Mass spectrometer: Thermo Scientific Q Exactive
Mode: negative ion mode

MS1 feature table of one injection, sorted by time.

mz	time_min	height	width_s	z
195.060	8.57	1.8e5	12	-
99.008	8.59	4.5e5	14	-
174.016	8.59	2.8e5	12	-
164.140	8.60	2.7e5	2	-
218.208	8.60	1.2e5	2	-
214.021	8.62	1.7e5	7	-
189.122	8.62	1.3e5	3	-
267.073	8.63	3.9e5	38	-
164.139	8.64	4.1e5	3	-
130.051	8.64	3.2e5	11	1
141.069	8.64	1.2e5	12	-
142.998	8.65	2.3e5	2	-
140.964	8.66	1.1e5	4	-
219.077	8.66	4.2e5	25	-
164.006	8.66	3.9e5	3	1
119.035	8.66	2.2e5	4	-
366.063	8.66	1.1e5	29	-
217.119	8.66	1.1e5	13	-
218.002	8.67	4.3e5	2	-
106.041	8.69	3.5e5	2	-
164.137	8.69	3.7e5	3	-
218.204	8.70	6.2e5	4	-
140.962	8.70	1.2e5	10	-
321.080	8.71	1.6e5	11	-
157.077	8.71	1.3e5	27	-
322.076	8.72	4.5e5	14	1
144.103	8.72	2.1e5	28	-
119.035	8.72	3.6e5	3	-
101.024	8.73	5.2e5	4	1
138.019	8.73	3.7e5	3	-
257.080	8.73	3.0e5	11	-
116.050	8.73	2.4e5	10	-
278.058	8.73	1.8e5	10	-
276.061	8.74	5.4e5	10	-
300.106	8.74	3.0e5	9	1
105.989	8.74	6.1e5	2	-
94.980	8.74	3.8e5	6	-
142.998	8.74	2.3e5	5	-
459.195	8.75	1.1e5	8	-
88.040	8.75	8.5e5	10	-
303.080	8.75	6.9e5	11	1
138.019	8.75	4.2e5	2	-
445.199	8.76	3.6e5	9	1
303.029	8.76	5.5e5	12	-
115.040	8.76	3.7e5	2	-
105.989	8.77	6.3e5	2	-
364.123	8.77	1.4e5	14	-
280.946	8.78	1.1e5	11	-
410.130	8.79	1.9e5	10	-
392.119	8.79	1.7e5	9	-
356.137	8.79	1.3e5	7	-
624.195	8.79	1.1e5	10	-
101.024	8.80	5.5e5	2	-
589.221	8.80	4.3e5	12	-
164.006	8.81	5.5e5	6	1
94.980	8.81	4.2e5	2	-
585.208	8.81	4.1e5	10	1
115.040	8.81	4.0e5	3	-
142.998	8.81	2.9e5	4	-
244.099	8.81	1.2e5	13	-
116.050	8.82	3.1e5	5	-
587.215	8.83	2.1e5	10	-
88.040	8.83	5.3e5	3	-
141.070	8.83	1.1e5	11	-
217.997	8.84	5.2e5	4	-
181.073	8.84	1.6e5	10	-
164.003	8.84	6.9e5	3	1
164.137	8.85	6.4e5	4	-
130.039	8.85	4.2e5	3	1
94.980	8.86	5.0e5	4	-
164.139	8.87	7.1e5	3	-
130.134	8.87	4.9e5	3	-
203.176	8.87	1.1e5	3	-
115.040	8.87	3.7e5	4	-
88.040	8.88	3.2e5	9	-
210.931	8.88	1.4e5	20	-
130.135	8.88	4.7e5	3	-
199.037	8.89	4.5e5	9	1
140.963	8.89	1.2e5	21	-
194.045	8.91	1.9e5	11	-
142.998	8.91	4.2e5	13	-
92.034	8.92	3.6e5	5	-
119.947	8.92	4.7e5	65	-
115.040	8.92	3.7e5	3	-
202.989	8.92	1.2e5	11	-
101.024	8.93	5.0e5	2	1
139.984	8.93	1.1e5	21	-
196.994	8.94	1.2e5	21	-
164.137	8.94	9.5e5	10	1
203.173	8.94	1.2e5	14	-
94.980	8.95	5.4e5	8	-
92.928	8.95	3.5e5	19	-
208.934	8.95	3.0e5	22	-
259.129	8.95	1.2e5	8	-
105.989	8.95	6.1e5	14	-
175.001	8.95	1.6e5	21	-
329.151	8.96	1.5e5	19	-
172.061	8.96	1.3e5	8	-
368.161	8.96	1.1e5	15	-
166.075	8.97	2.8e5	22	-
121.944	8.97	1.8e5	48	-
174.077	8.97	1.3e5	6	-
278.000	8.97	1.3e5	19	-
246.074	8.97	8.0e5	30	-
124.984	8.97	2.1e5	22	-
285.085	8.97	1.7e5	26	-
116.050	8.98	3.5e5	19	-
165.068	8.98	2.9e5	26	-
200.023	8.98	1.9e5	20	-
200.048	8.98	1.8e5	22	-
284.095	8.98	1.7e5	16	-
239.059	8.98	1.5e5	26	-
112.985	9.00	1.4e5	74	-
196.024	9.00	1.2e5	22	-
175.984	9.00	1.1e5	34	-
72.009	9.00	1.1e5	2	-
85.999	9.00	6.4e5	81	-
249.097	9.00	4.7e5	8	-
115.040	9.00	4.1e5	6	1
218.205	9.00	3.6e5	7	1
87.008	9.00	2.6e5	20	-
130.041	9.01	8.9e5	7	-
260.059	9.01	4.1e5	18	-
74.024	9.01	2.9e5	3	-
118.066	9.01	1.4e5	17	-
261.041	9.01	1.6e5	19	-
351.132	9.01	1.4e5	16	-
255.118	9.02	4.3e5	8	-
166.078	9.02	2.9e5	24	-
218.209	9.02	2.7e5	6	1
218.003	9.02	2.7e5	4	-
302.106	9.03	6.7e5	16	-
88.040	9.03	3.4e5	3	-
168.066	9.03	3.4e5	21	-
148.048	9.03	3.5e5	22	-
222.030	9.03	2.9e5	23	-
158.061	9.03	2.8e5	29	-
379.171	9.03	2.6e5	6	1
356.098	9.03	1.6e5	17	-
252.108	9.03	1.3e5	8	-
317.148	9.04	2.3e5	13	-
355.114	9.04	1.4e5	18	-
225.054	9.04	1.3e5	9	-
100.004	9.04	1.1e5	83	-
105.989	9.04	5.8e5	2	-
92.034	9.04	2.6e5	16	-
144.045	9.05	1.8e5	39	-
152.995	9.05	2.7e5	9	-
105.989	9.06	6.0e5	14	-
93.046	9.06	5.8e5	8	-
98.024	9.06	3.9e5	16	-
249.049	9.06	1.4e5	16	-
286.088	9.06	1.1e5	14	-
202.026	9.07	3.1e5	29	1
119.050	9.07	1.5e5	21	-
271.047	9.07	3.1e5	10	-
306.083	9.07	1.7e5	22	-
224.165	9.08	4.2e5	19	-
115.040	9.08	3.9e5	6	-
260.023	9.08	2.0e5	10	-
87.020	9.08	1.3e5	13	-
164.140	9.08	8.2e5	8	-
167.013	9.08	2.3e5	9	-
247.077	9.08	1.1e5	25	-
203.023	9.09	4.3e5	33	-
164.835	9.09	1.7e5	17	-
187.861	9.09	1.1e5	3	-
268.122	9.10	9.4e5	12	1
162.839	9.10	4.8e5	16	-
160.842	9.10	4.6e5	19	-
191.019	9.10	4.2e5	45	-
173.004	9.10	4.0e5	23	-
272.099	9.10	2.5e5	16	-
295.166	9.10	1.4e5	12	-
250.981	9.10	1.2e5	18	-
150.055	9.11	1.5e5	25	-
112.988	9.11	1.2e5	22	-
141.071	9.11	1.1e5	9	-
250.111	9.11	4.3e5	11	1
235.953	9.11	2.2e5	21	-
74.024	9.12	5.5e5	6	-
101.024	9.12	4.2e5	20	-
190.035	9.12	3.0e5	19	-
176.980	9.12	1.3e5	37	-
167.065	9.12	1.3e5	12	-
322.114	9.13	1.7e5	10	-
103.003	9.13	2.1e5	21	-
122.033	9.13	1.9e5	343	-
349.080	9.14	9.1e5	9	1
217.003	9.14	5.0e5	33	-
173.009	9.14	3.7e5	21	-
147.030	9.14	1.6e5	39	-
95.025	9.14	1.2e5	38	-
142.998	9.14	5.7e5	35	-
215.103	9.14	4.2e5	8	-
322.068	9.14	3.3e5	11	-
321.130	9.14	1.6e5	12	-
71.013	9.14	1.5e5	31	-
74.024	9.15	6.3e5	5	-
164.139	9.15	6.0e5	6	-
253.031	9.15	2.5e5	5	-
226.012	9.16	4.8e5	26	-
129.019	9.16	4.3e5	12	-
199.055	9.16	2.1e5	8	-
111.008	9.16	1.7e5	49	-
228.009	9.16	1.7e5	9	-
583.201	9.16	4.5e5	12	-
87.008	9.16	3.0e5	17	-
102.019	9.16	2.2e5	7	-
114.019	9.16	1.4e5	10	-
196.061	9.17	4.8e5	9	-
145.014	9.17	2.4e5	10	-
180.981	9.17	2.0e5	8	-
237.210	9.17	1.7e5	8	-
340.113	9.17	1.7e5	8	-
313.086	9.17	1.5e5	8	-
497.171	9.17	1.5e5	6	-
236.977	9.17	1.3e5	7	-
590.224	9.17	1.1e5	10	-
128.082	9.17	1.1e5	7	-
115.040	9.17	4.0e5	42	-
96.960	9.17	2.2e5	11	-
203.103	9.17	1.9e5	6	-
177.040	9.17	1.7e5	9	-
197.081	9.17	1.6e5	6	-
78.959	9.17	1.3e5	7	-
215.067	9.18	2.5e5	7	-
587.215	9.18	2.2e5	11	-
320.062	9.18	1.5e5	5	-
259.073	9.18	1.1e5	8	-
589.221	9.19	4.2e5	13	-
145.050	9.19	3.8e5	7	-
158.020	9.19	3.4e5	6	-
139.043	9.19	3.2e5	3	-
181.045	9.19	3.0e5	8	-
206.049	9.19	2.6e5	6	-
145.025	9.19	1.8e5	6	-
286.140	9.19	1.8e5	7	-
259.119	9.19	1.5e5	8	-
123.902	9.19	1.4e5	24	-
238.089	9.19	1.3e5	8	-
144.030	9.20	8.9e5	11	-
196.072	9.20	6.7e5	8	-
105.019	9.20	5.4e5	8	-
221.066	9.20	4.8e5	7	1
108.029	9.20	3.9e5	8	-
99.045	9.20	3.7e5	5	-
344.098	9.20	3.5e5	7	-
88.004	9.20	2.6e5	9	-
194.057	9.20	1.5e5	8	-
203.067	9.20	1.4e5	8	-
132.030	9.20	1.3e5	6	-
244.130	9.20	1.2e5	7	-
242.043	9.20	1.1e5	7	-
110.985	9.20	1.1e5	7	-
173.056	9.20	8.2e5	8	-
173.081	9.20	6.1e5	7	-
261.028	9.20	6.0e5	7	-
173.093	9.20	5.6e5	9	-
585.208	9.20	4.0e5	13	-
227.086	9.20	3.8e5	7	-
126.019	9.20	3.5e5	10	-
139.051	9.20	2.4e5	6	-
250.067	9.20	2.3e5	8	-
230.103	9.20	2.2e5	6	-
274.111	9.20	1.5e5	7	-
145.061	9.20	1.5e5	8	-
230.114	9.20	1.1e5	9	-
575.142	9.20	1.1e5	5	-
135.029	9.21	8.5e5	5	1
306.048	9.21	4.4e5	7	-
181.028	9.21	3.0e5	8	1
317.048	9.21	2.9e5	8	-
333.043	9.21	2.0e5	6	-
294.094	9.21	2.0e5	8	-
265.032	9.21	1.9e5	8	-
475.189	9.21	1.9e5	5	-
217.083	9.21	1.7e5	9	-
584.204	9.21	1.7e5	13	-
319.094	9.21	1.6e5	7	-
211.039	9.21	1.3e5	8	-
227.067	9.21	1.2e5	11	-
165.019	9.21	4.1e5	7	-
306.040	9.21	2.7e5	6	-
232.101	9.21	2.6e5	8	-
159.066	9.21	2.3e5	9	-
244.014	9.21	1.8e5	7	-
77.015	9.21	1.3e5	10	-
287.034	9.22	5.5e5	7	-
171.066	9.22	3.6e5	8	-
155.046	9.22	1.5e5	9	-
236.052	9.22	1.2e5	9	-
99.006	9.22	1.1e5	21	-
199.969	9.22	4.5e5	9	-
279.094	9.22	3.5e5	9	-
165.040	9.22	2.8e5	11	-
586.212	9.22	1.7e5	11	-
127.051	9.22	1.6e5	9	-
307.040	9.22	1.5e5	8	-
454.197	9.22	1.5e5	6	-
127.076	9.22	1.5e5	9	-
295.049	9.23	2.2e5	12	-
155.035	9.23	2.0e5	8	-
158.939	9.23	1.6e5	10	-
171.102	9.23	1.2e5	247	-
190.051	9.23	1.2e5	18	-
284.947	9.23	1.1e5	5	-
131.035	9.24	1.7e5	9	-
135.029	9.24	6.9e5	14	-
207.077	9.26	1.3e5	15	-
99.926	9.27	1.7e5	11	-
87.045	9.28	2.2e5	189	-
116.928	9.30	8.1e5	12	-
260.035	9.30	1.4e5	37	-
254.015	9.30	9.0e5	46	-
132.900	9.30	3.2e5	11	-
117.928	9.30	1.2e5	15	-
106.041	9.31	2.8e5	2	-
137.891	9.31	2.3e5	8	-
194.905	9.31	1.8e5	10	-
135.894	9.32	7.5e5	13	-
115.076	9.32	2.9e5	210	-
76.970	9.32	1.7e5	8	-
85.999	9.33	5.0e5	2	-
101.060	9.33	3.2e5	80	-
227.999	9.34	1.8e5	46	-
156.001	9.34	1.2e5	46	-
153.868	9.35	6.3e5	2	-
92.928	9.35	5.2e5	2	-
164.836	9.35	3.7e5	1	-
155.865	9.35	3.7e5	6	-
201.802	9.35	3.7e5	2	-
233.016	9.35	3.5e5	29	-
255.822	9.35	2.9e5	2	-
257.819	9.35	2.8e5	1	-
261.054	9.35	2.8e5	37	-
223.028	9.35	2.5e5	3	-
225.025	9.35	2.2e5	2	-
124.984	9.35	1.8e5	31	-
128.999	9.35	1.7e5	12	-
156.018	9.35	1.4e5	23	-
250.047	9.35	1.4e5	4	-
130.995	9.35	1.3e5	2	-
235.013	9.35	1.2e5	32	-
97.965	9.35	1.2e5	6	-
85.999	9.37	4.9e5	2	-
129.092	9.38	1.8e5	131	-
92.928	9.39	4.8e5	3	-
96.045	9.41	4.8e5	7	-
116.928	9.41	4.8e5	6	-
269.002	9.41	1.4e5	12	-
73.029	9.42	4.9e5	46	-
106.041	9.42	1.2e5	3	-
131.139	9.43	2.0e5	6	-
172.957	9.43	1.6e5	31	-
267.090	9.43	1.3e5	64	-
184.025	9.44	6.2e5	12	-
85.999	9.44	5.1e5	5	-
182.009	9.44	1.1e5	12	-
96.045	9.46	4.7e5	7	-
92.928	9.47	5.5e5	6	-
89.024	9.47	7.5e5	5	-
357.109	9.47	2.1e5	12	1
85.999	9.48	4.9e5	2	-
167.021	9.48	1.9e5	15	-
190.042	9.48	1.8e5	27	-
166.064	9.49	1.7e5	22	-
130.957	9.49	1.3e5	27	-
242.078	9.50	4.8e5	31	-
268.122	9.50	4.1e5	28	-
116.928	9.50	3.5e5	11	-
143.107	9.50	3.3e5	264	-
170.079	9.52	1.7e5	30	-
85.999	9.52	5.4e5	3	-
284.167	9.52	1.3e5	22	-
92.928	9.53	5.9e5	3	-
188.045	9.53	5.7e5	28	-
278.054	9.53	1.2e5	13	-
112.040	9.53	2.5e5	12	-
156.030	9.54	2.1e5	11	-
221.066	9.54	1.5e5	1	-
120.016	9.54	1.2e5	54	-
113.060	9.54	1.1e5	28	-
171.139	9.54	2.6e5	218	-
236.105	9.55	1.2e5	30	-
98.967	9.56	1.1e5	16	-
200.019	9.57	8.0e5	10	-
255.232	9.57	6.8e5	197	-
329.152	9.57	1.8e5	32	-
75.008	9.57	7.7e5	3	-
261.181	9.57	7.2e5	23	1
208.934	9.57	2.2e5	27	-
76.970	9.58	1.8e5	30	-
283.163	9.58	8.8e5	23	-
173.004	9.58	6.1e5	31	-
228.064	9.58	1.9e5	27	-
250.111	9.58	1.8e5	25	-
73.029	9.59	5.0e5	2	-
94.925	9.59	4.5e5	27	-
155.911	9.59	1.1e5	13	-
